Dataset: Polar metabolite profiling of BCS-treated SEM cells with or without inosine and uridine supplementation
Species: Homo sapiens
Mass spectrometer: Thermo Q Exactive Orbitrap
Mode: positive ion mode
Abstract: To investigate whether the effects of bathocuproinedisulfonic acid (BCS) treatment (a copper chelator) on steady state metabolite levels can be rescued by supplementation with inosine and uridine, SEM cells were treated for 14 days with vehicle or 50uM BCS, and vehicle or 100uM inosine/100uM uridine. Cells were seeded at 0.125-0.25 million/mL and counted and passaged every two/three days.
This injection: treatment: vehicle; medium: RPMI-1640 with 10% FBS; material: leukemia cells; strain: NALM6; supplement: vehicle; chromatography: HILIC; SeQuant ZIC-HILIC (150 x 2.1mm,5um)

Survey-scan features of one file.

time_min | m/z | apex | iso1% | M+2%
1.15 | 440.943 | 6.4e4 | - | -
1.15 | 648.405 | 6.3e4 | - | -
1.15 | 179.107 | 6.1e4 | - | -
1.15 | 324.216 | 5.9e4 | - | -
1.15 | 127.050 | 5.5e4 | - | -
1.17 | 368.263 | 9.3e4 | - | -
1.17 | 319.284 | 6.1e4 | - | -
1.17 | 548.229 | 5.8e4 | - | -
1.17 | 283.190 | 5.8e4 | - | -
1.17 | 651.470 | 5.2e4 | - | -
1.19 | 647.502 | 9.4e4 | - | -
1.19 | 200.128 | 7.9e4 | - | -
1.19 | 112.076 | 7.7e4 | - | -
1.19 | 193.144 | 7.7e4 | - | -
1.19 | 376.318 | 6.4e4 | - | -
1.19 | 253.216 | 6.2e4 | - | -
1.19 | 277.179 | 5.8e4 | - | -
1.19 | 171.102 | 5.6e4 | - | -
1.19 | 398.178 | 5.3e4 | - | -
1.19 | 814.629 | 4.6e4 | - | -
1.19 | 169.134 | 4.6e4 | - | -
1.21 | 278.247 | 2.7e5 | - | -
1.21 | 141.091 | 6.7e4 | - | -
1.21 | 556.441 | 6.3e4 | - | -
1.21 | 285.206 | 6.0e4 | - | -
1.21 | 162.091 | 5.5e4 | - | -
1.21 | 270.115 | 5.5e4 | - | -
1.21 | 185.117 | 5.5e4 | - | -
1.21 | 593.598 | 5.1e4 | - | -
1.21 | 173.137 | 5.0e4 | - | -
1.23 | 85.076 | 6.2e5 | - | -
1.23 | 844.434 | 1.1e5 | - | -
1.23 | 115.075 | 7.2e4 | - | -
1.23 | 257.222 | 6.2e4 | - | -
1.23 | 240.142 | 5.8e4 | - | -
1.23 | 164.067 | 5.8e4 | - | -
1.23 | 90.091 | 5.7e4 | - | -
1.23 | 306.300 | 5.2e4 | - | -
1.25 | 621.439 | 9.4e4 | - | -
1.25 | 489.361 | 7.7e4 | - | -
1.25 | 152.071 | 5.7e4 | - | -
1.25 | 211.097 | 5.6e4 | - | -
1.25 | 763.599 | 5.2e4 | - | -
1.27 | 432.280 | 1.3e5 | - | -
1.27 | 184.133 | 8.6e4 | - | -
1.27 | 326.305 | 6.8e4 | - | -
1.27 | 464.373 | 6.8e4 | - | -
1.27 | 298.127 | 6.8e4 | - | -
1.27 | 245.174 | 4.6e4 | - | -
1.29 | 244.154 | 8.7e4 | - | -
1.29 | 565.567 | 8.5e4 | - | -
1.29 | 434.311 | 7.8e4 | - | -
1.29 | 260.185 | 7.0e4 | - | -
1.29 | 415.211 | 6.5e4 | - | -
1.29 | 297.242 | 5.9e4 | - | -
1.29 | 299.161 | 5.3e4 | - | -
1.31 | 424.363 | 9.2e4 | - | -
1.31 | 520.333 | 8.1e4 | - | -
1.31 | 156.081 | 8.1e4 | - | -
1.31 | 163.050 | 6.3e4 | - | -
1.31 | 300.216 | 6.2e4 | - | -
1.31 | 133.086 | 5.9e4 | - | -
1.31 | 193.122 | 5.4e4 | - | -
1.31 | 188.092 | 5.0e4 | - | -
1.31 | 225.148 | 4.6e4 | - | -
1.33 | 125.096 | 5.8e4 | - | -
1.33 | 551.171 | 4.8e4 | - | -
1.35 | 388.253 | 1.5e5 | - | -
1.35 | 294.206 | 4.5e4 | - | -
1.37 | 182.118 | 5.4e4 | - | -
1.37 | 416.264 | 5.3e4 | - | -
1.37 | 720.588 | 5.2e4 | - | -
1.37 | 845.437 | 5.2e4 | - | -
1.37 | 158.081 | 4.9e4 | - | -
1.39 | 476.306 | 9.0e4 | - | -
1.39 | 243.206 | 6.0e4 | - | -
1.39 | 89.060 | 5.3e4 | - | -
1.39 | 229.143 | 5.3e4 | - | -
1.39 | 141.066 | 5.1e4 | - | -
1.41 | 169.086 | 7.9e4 | - | -
1.41 | 355.224 | 5.4e4 | - | -
1.41 | 249.185 | 5.3e4 | - | -
1.41 | 449.337 | 5.1e4 | - | -
1.43 | 256.175 | 1.4e5 | - | -
1.43 | 283.175 | 1.0e5 | - | -
1.43 | 312.126 | 9.5e4 | - | -
1.43 | 343.154 | 7.1e4 | - | -
1.43 | 279.251 | 6.1e4 | - | -
1.43 | 445.978 | 5.5e4 | - | -
1.43 | 782.566 | 5.4e4 | - | -
1.43 | 149.132 | 4.8e4 | - | -
1.43 | 680.432 | 4.7e4 | - | -
1.45 | 344.227 | 1.4e5 | - | -
1.45 | 240.152 | 6.8e4 | - | -
1.45 | 133.079 | 6.2e4 | - | -
1.45 | 196.126 | 6.1e4 | - | -
1.45 | 198.112 | 5.8e4 | - | -
1.45 | 200.201 | 5.5e4 | - | -
1.45 | 329.153 | 5.2e4 | - | -
1.47 | 188.128 | 8.4e4 | - | -
1.47 | 237.164 | 5.9e4 | - | -
1.47 | 113.071 | 5.5e4 | - | -
1.47 | 186.113 | 5.3e4 | - | -
1.49 | 280.100 | 1.5e5 | - | -
1.49 | 142.086 | 9.1e4 | - | -
1.49 | 138.055 | 8.9e4 | - | -
1.49 | 172.097 | 6.1e4 | - | -
1.51 | 211.097 | 7.2e4 | - | -
1.51 | 186.222 | 5.9e4 | - | -
1.51 | 191.164 | 5.6e4 | - | -
1.51 | 224.164 | 5.5e4 | - | -
1.51 | 312.326 | 5.3e4 | - | -
1.53 | 193.122 | 6.8e4 | - | -
1.53 | 354.248 | 6.0e4 | - | -
1.53 | 438.220 | 5.7e4 | - | -
1.55 | 150.112 | 7.5e4 | - | -
1.55 | 326.305 | 5.8e4 | - | -
1.55 | 126.055 | 5.4e4 | - | -
1.55 | 283.190 | 5.2e4 | - | -
1.55 | 228.123 | 4.9e4 | - | -
1.57 | 131.162 | 1.5e5 | - | -
1.57 | 138.066 | 6.5e4 | - | -
1.57 | 170.081 | 5.2e4 | - | -
1.59 | 83.085 | 6.6e4 | - | -
1.59 | 162.091 | 6.1e4 | - | -
1.59 | 747.571 | 5.8e4 | - | -
1.59 | 158.190 | 5.7e4 | - | -
1.59 | 227.176 | 5.3e4 | - | -
1.59 | 366.321 | 5.2e4 | - | -
1.59 | 440.943 | 4.8e4 | - | -
1.61 | 98.071 | 8.1e5 | - | -
1.61 | 103.087 | 7.4e5 | - | -
1.61 | 101.071 | 3.9e5 | - | -
1.61 | 119.081 | 3.6e5 | - | -
1.61 | 140.082 | 1.9e5 | - | -
1.61 | 122.071 | 1.7e5 | - | -
1.61 | 110.071 | 1.7e5 | - | -
1.61 | 126.103 | 1.6e5 | - | -
1.61 | 87.055 | 1.0e5 | - | -
1.61 | 128.082 | 9.3e4 | - | -
1.61 | 125.082 | 7.1e4 | - | -
1.61 | 294.227 | 5.3e4 | - | -
1.61 | 338.157 | 4.7e4 | - | -
1.61 | 90.091 | 4.5e4 | - | -
1.63 | 81.045 | 1.5e5 | - | -
1.63 | 522.252 | 8.0e4 | - | -
1.63 | 214.144 | 5.7e4 | - | -
1.63 | 284.082 | 5.6e4 | - | -
1.65 | 226.159 | 6.1e4 | - | -
1.65 | 445.335 | 6.0e4 | - | -
1.65 | 212.172 | 5.6e4 | - | -
1.65 | 173.201 | 5.1e4 | - | -
1.67 | 71.939 | 8.0e5 | - | -
1.67 | 139.075 | 6.7e4 | - | -
1.67 | 658.509 | 5.3e4 | - | -
1.69 | 445.177 | 7.5e4 | - | -
1.71 | 101.060 | 7.7e4 | - | -
1.71 | 258.170 | 7.4e4 | - | -
1.73 | 642.602 | 9.8e4 | - | -
1.73 | 484.254 | 9.1e4 | - | -
1.81 | 902.570 | 6.0e5 | - | -
1.81 | 385.273 | 3.7e5 | - | -
1.83 | 846.576 | 8.3e5 | - | -
1.83 | 676.301 | 6.9e5 | - | -
1.83 | 789.036 | 6.8e5 | 99 | -
1.83 | 767.023 | 5.2e5 | - | -
1.83 | 885.366 | 4.6e5 | - | -
1.83 | 644.107 | 4.5e5 | - | -
1.83 | 634.764 | 4.4e5 | - | -
1.83 | 883.106 | 4.3e5 | - | -
1.84 | 598.061 | 8.1e5 | - | -
1.84 | 618.402 | 7.8e5 | - | -
1.84 | 583.386 | 7.8e5 | - | -
1.84 | 763.528 | 7.1e5 | - | -
1.84 | 568.375 | 6.5e5 | 75 | -
1.84 | 816.565 | 6.5e5 | - | -
1.84 | 902.393 | 6.4e5 | - | -
1.84 | 739.499 | 6.0e5 | - | -
1.84 | 875.109 | 5.8e5 | - | -
1.84 | 840.566 | 5.5e5 | - | -
1.84 | 861.093 | 5.4e5 | - | -
1.84 | 827.550 | 5.4e5 | - | -
1.84 | 849.562 | 5.2e5 | - | -
1.84 | 781.039 | 5.1e5 | - | -
1.84 | 802.550 | 4.9e5 | - | -
1.84 | 717.485 | 4.8e5 | - | -
1.84 | 772.540 | 3.7e5 | 95 | -
1.84 | 934.630 | 3.4e5 | - | -
1.86 | 898.600 | 8.5e5 | 73 | -
1.86 | 810.549 | 8.3e5 | 79 | -
1.86 | 833.063 | 8.3e5 | - | -
1.86 | 877.088 | 8.2e5 | 64 | -
1.86 | 647.084 | 8.2e5 | - | -
1.86 | 805.535 | 7.9e5 | 70 | -
1.86 | 837.617 | 7.2e5 | 79 | -
1.86 | 742.536 | 6.4e5 | - | -
1.86 | 912.617 | 6.0e5 | - | -
1.86 | 770.010 | 5.6e5 | - | -
1.86 | 839.079 | 5.3e5 | - | -
1.86 | 627.076 | 5.3e5 | - | -
1.86 | 821.623 | 4.7e5 | - | -
1.86 | 943.128 | 4.3e5 | - | -
1.86 | 625.518 | 4.1e5 | - | -
1.86 | 762.012 | 3.9e5 | - | -
1.86 | 691.312 | 3.6e5 | - | -
1.88 | 749.527 | 7.3e5 | - | -
1.88 | 812.544 | 7.3e5 | - | -
1.88 | 747.498 | 7.0e5 | - | -
1.88 | 658.291 | 6.7e5 | - | -
1.88 | 891.105 | 6.6e5 | - | -
1.88 | 617.397 | 6.5e5 | - | -
1.88 | 791.521 | 6.1e5 | - | -
1.88 | 847.078 | 5.9e5 | - | -
1.88 | 612.736 | 5.6e5 | - | -
1.88 | 744.508 | 5.5e5 | - | -
1.88 | 896.621 | 4.3e5 | - | -
1.90 | 661.423 | 8.5e5 | 60 | -
1.90 | 783.523 | 8.3e5 | - | -
1.90 | 802.000 | 8.1e5 | - | -
1.90 | 824.564 | 7.4e5 | 95 | -
1.90 | 939.595 | 7.1e5 | 97 | -
1.90 | 865.556 | 7.0e5 | 65 | -
1.90 | 800.613 | 6.5e5 | - | -
1.90 | 818.606 | 5.8e5 | - | -
1.90 | 597.727 | 5.7e5 | - | -
1.90 | 855.076 | 5.5e5 | 114 | -
1.90 | 828.052 | 4.9e5 | - | -
1.90 | 578.883 | 4.8e5 | - | -
1.90 | 888.075 | 4.3e5 | - | -
1.90 | 921.115 | 3.8e5 | - | -
1.90 | 515.342 | 3.7e5 | - | -
1.92 | 880.587 | 8.4e5 | - | -
1.92 | 794.002 | 7.3e5 | - | -
1.92 | 686.430 | 7.2e5 | - | -
1.92 | 299.161 | 7.2e5 | - | -
1.92 | 754.534 | 7.2e5 | - | -
1.92 | 84.396 | 7.0e5 | - | -
1.92 | 918.084 | 7.0e5 | - | -
1.92 | 823.511 | 6.8e5 | 68 | -
1.92 | 818.510 | 5.7e5 | - | -
1.92 | 862.534 | 5.7e5 | - | -
1.92 | 769.508 | 5.3e5 | - | -
1.92 | 725.483 | 5.3e5 | 90 | -
1.92 | 907.606 | 5.0e5 | - | -
1.92 | 871.576 | 4.8e5 | - | -
1.92 | 565.374 | 4.3e5 | - | -
1.94 | 774.483 | 8.4e5 | - | -
1.94 | 587.387 | 8.2e5 | - | -
1.94 | 730.458 | 7.6e5 | - | -
1.94 | 813.540 | 6.8e5 | - | -
1.94 | 837.544 | 6.1e5 | - | -
1.94 | 678.504 | 6.0e5 | - | -
1.94 | 798.598 | 6.0e5 | - | -
1.94 | 743.575 | 5.8e5 | - | -
1.94 | 627.411 | 5.8e5 | - | -
1.94 | 716.522 | 5.8e5 | - | -
1.94 | 726.539 | 5.8e5 | - | -
1.94 | 859.540 | 5.7e5 | - | -
1.94 | 87.175 | 5.4e5 | - | -
1.94 | 448.319 | 4.6e5 | - | -
1.94 | 84.731 | 4.3e5 | - | -
1.96 | 625.394 | 7.9e5 | 68 | -
1.96 | 743.497 | 7.6e5 | - | -
1.96 | 125.000 | 7.5e5 | - | -
1.96 | 802.511 | 7.4e5 | - | -
1.96 | 815.633 | 7.2e5 | - | -
1.96 | 815.558 | 5.7e5 | - | -
1.96 | 838.028 | 5.5e5 | - | -
1.96 | 569.695 | 5.3e5 | - | -
1.98 | 577.519 | 8.6e5 | - | -
1.98 | 689.557 | 8.3e5 | - | -
1.98 | 667.943 | 8.0e5 | - | -
1.98 | 605.550 | 7.5e5 | - | -
1.98 | 603.534 | 7.4e5 | - | -
1.98 | 858.572 | 6.4e5 | - | -
1.98 | 629.549 | 6.2e5 | - | -
1.98 | 661.925 | 6.1e5 | - | -
1.98 | 751.544 | 5.8e5 | - | -
1.98 | 846.537 | 5.7e5 | - | -
1.98 | 352.160 | 5.5e5 | - | -
1.98 | 699.470 | 5.1e5 | - | -
2.00 | 793.591 | 8.5e5 | - | -
2.00 | 426.306 | 8.3e5 | - | -
2.00 | 545.026 | 8.2e5 | - | -
2.00 | 639.410 | 7.0e5 | - | -
2.00 | 468.818 | 6.8e5 | - | -
2.00 | 614.446 | 6.7e5 | - | -
2.00 | 587.889 | 6.4e5 | - | -
2.00 | 878.605 | 6.3e5 | - | -
2.00 | 758.482 | 5.6e5 | - | -
2.00 | 722.509 | 4.8e5 | - | -
2.00 | 87.398 | 4.6e5 | - | -
2.02 | 538.520 | 7.1e5 | - | -
2.02 | 845.523 | 5.2e5 | - | -
2.02 | 87.735 | 5.1e5 | - | -
2.02 | 446.805 | 5.0e5 | - | -
2.02 | 776.552 | 4.8e5 | - | -
2.04 | 84.507 | 8.4e5 | - | -
2.04 | 612.555 | 7.4e5 | - | -
2.04 | 771.569 | 7.3e5 | - | -
2.04 | 578.382 | 7.0e5 | - | -
2.04 | 731.604 | 6.8e5 | - | -
2.04 | 525.375 | 6.7e5 | - | -
2.04 | 612.401 | 5.9e5 | - | -
2.04 | 760.654 | 5.6e5 | - | -
2.04 | 703.505 | 5.6e5 | - | -
2.04 | 794.563 | 5.1e5 | - | -
2.05 | 956.561 | 8.2e5 | - | -
2.05 | 629.886 | 8.2e5 | - | -
2.05 | 522.356 | 8.0e5 | - | -
2.05 | 798.633 | 7.8e5 | - | -
2.05 | 484.302 | 6.8e5 | - | -
2.05 | 470.332 | 6.5e5 | - | -
2.05 | 444.275 | 6.2e5 | - | -
2.07 | 849.013 | 7.9e5 | - | -
2.07 | 740.522 | 7.8e5 | - | -
2.07 | 828.516 | 7.2e5 | - | -
2.07 | 675.541 | 7.1e5 | - | -
2.07 | 868.039 | 6.7e5 | - | -
2.07 | 556.870 | 6.6e5 | - | -
2.07 | 654.439 | 6.4e5 | - | -
2.07 | 497.343 | 6.0e5 | - | -
2.07 | 460.203 | 5.3e5 | - | -
2.07 | 72.265 | 5.1e5 | - | -
2.07 | 77.157 | 4.6e5 | - | -
2.07 | 115.075 | 4.5e5 | - | -
2.09 | 74.711 | 5.5e5 | - | -
2.09 | 387.192 | 5.0e5 | - | -
2.11 | 272.222 | 6.2e5 | - | -
2.11 | 457.303 | 5.6e5 | - | -
2.11 | 482.324 | 5.1e5 | - | -
2.13 | 586.697 | 8.4e5 | - | -
2.13 | 739.951 | 7.7e5 | - | -
2.13 | 343.187 | 7.4e5 | - | -
2.13 | 315.122 | 7.2e5 | - | -
2.13 | 412.745 | 6.8e5 | - | -
2.13 | 76.933 | 5.2e5 | - | -
2.13 | 664.459 | 4.7e5 | - | -
2.15 | 601.038 | 7.0e5 | - | -
2.15 | 335.222 | 7.0e5 | - | -
2.15 | 277.200 | 5.5e5 | - | -
2.15 | 401.763 | 5.2e5 | - | -
2.15 | 716.521 | 5.1e5 | - | -
2.15 | 254.211 | 4.8e5 | - | -
2.15 | 348.722 | 4.2e5 | - | -
2.17 | 163.148 | 5.0e5 | - | -
2.17 | 454.283 | 4.8e5 | - | -
2.17 | 309.126 | 4.6e5 | - | -
2.17 | 294.227 | 4.4e5 | - | -
2.17 | 367.269 | 4.1e5 | - | -
2.19 | 390.732 | 8.5e5 | - | -
2.19 | 607.874 | 6.9e5 | - | -
2.19 | 370.279 | 6.6e5 | - | -
2.19 | 227.164 | 5.5e5 | - | -
2.19 | 205.086 | 5.1e5 | - | -
2.19 | 181.159 | 4.4e5 | - | -
2.21 | 585.860 | 7.1e5 | - | -
2.21 | 91.054 | 4.1e5 | - | -
2.23 | 229.199 | 8.4e5 | - | -
2.23 | 184.170 | 7.0e5 | - | -
2.23 | 225.196 | 6.3e5 | - | -
2.23 | 531.325 | 5.9e5 | - | -
2.23 | 72.041 | 5.7e5 | - | -
2.23 | 276.195 | 5.6e5 | - | -
2.23 | 166.159 | 5.5e5 | - | -
2.23 | 333.206 | 5.1e5 | - | -
2.23 | 332.149 | 4.5e5 | - | -
2.23 | 211.133 | 4.1e5 | - | -
2.25 | 572.355 | 6.1e5 | - | -
2.25 | 482.360 | 6.1e5 | - | -
2.25 | 239.128 | 5.4e5 | - | -
2.25 | 192.138 | 5.4e5 | - | -
2.25 | 209.154 | 5.3e5 | - | -
2.25 | 211.169 | 5.1e5 | - | -
2.25 | 118.065 | 4.2e5 | - | -
2.27 | 243.099 | 6.9e5 | - | -
2.27 | 285.094 | 5.1e5 | - | -
2.28 | 211.096 | 7.5e5 | - | -
2.28 | 237.169 | 7.3e5 | - | -
2.28 | 402.233 | 6.0e5 | - | -
2.28 | 219.057 | 5.6e5 | - | -
2.28 | 239.139 | 4.4e5 | - | -
2.28 | 152.143 | 4.4e5 | - | -
2.28 | 776.553 | 4.1e5 | - | -
2.30 | 201.160 | 7.7e5 | - | -
2.30 | 384.222 | 7.2e5 | - | -
2.30 | 411.222 | 5.8e5 | - | -
2.30 | 170.154 | 5.5e5 | - | -
2.30 | 200.164 | 5.2e5 | - | -
2.30 | 172.133 | 5.0e5 | - | -
2.30 | 228.159 | 5.0e5 | - | -
2.30 | 327.201 | 4.3e5 | - | -
2.32 | 255.185 | 5.9e5 | - | -
2.32 | 367.196 | 5.7e5 | - | -
2.32 | 175.148 | 3.5e5 | - | -
2.32 | 689.956 | 3.2e5 | - | -
2.34 | 358.207 | 5.6e5 | - | -
2.34 | 183.102 | 5.1e5 | - | -
2.34 | 224.164 | 3.3e5 | - | -
2.34 | 225.148 | 3.2e5 | - | -
